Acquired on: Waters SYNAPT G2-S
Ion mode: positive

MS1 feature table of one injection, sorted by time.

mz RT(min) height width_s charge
515.534 7.78 7.3e2 16 1
301.139 7.78 6.9e2 8 -
244.129 7.78 6.6e2 19 -
317.167 7.78 4.5e2 10 -
501.118 7.78 4.4e2 9 -
762.217 7.78 4.4e2 27 -
317.145 7.78 4.3e2 16 -
458.470 7.80 1.7e3 91 -
517.092 7.80 8.6e2 8 -
246.109 7.80 7.6e2 16 -
835.235 7.80 7.2e2 31 -
306.144 7.80 5.3e2 9 -
659.227 7.80 5.2e2 28 -
612.180 7.80 5.0e2 25 -
256.119 7.80 4.4e2 16 -
302.159 7.83 1.8e3 9 1
216.098 7.83 1.4e3 6 -
486.502 7.83 1.1e3 82 -
211.058 7.83 9.4e2 5 -
486.195 7.83 6.4e2 9 -
362.149 7.83 5.7e2 7 -
833.236 7.84 1.5e3 33 -
261.108 7.84 8.0e2 5 -
177.123 7.84 5.6e2 16 -
233.149 7.84 5.0e2 11 -
420.030 7.86 9.2e2 6 -
687.196 7.86 7.6e2 28 1
305.023 7.86 5.4e2 9 -
258.145 7.86 5.4e2 10 -
261.144 7.88 2.4e3 5 -
162.022 7.88 2.3e3 6 -
404.056 7.88 1.1e3 5 -
237.036 7.88 9.8e2 5 -
241.031 7.88 6.8e2 6 -
271.138 7.88 6.7e2 7 -
153.999 7.88 5.8e2 5 -
164.038 7.88 5.7e2 8 -
724.342 7.88 4.7e2 23 -
291.155 7.90 1.8e3 7 -
204.097 7.90 6.9e2 8 -
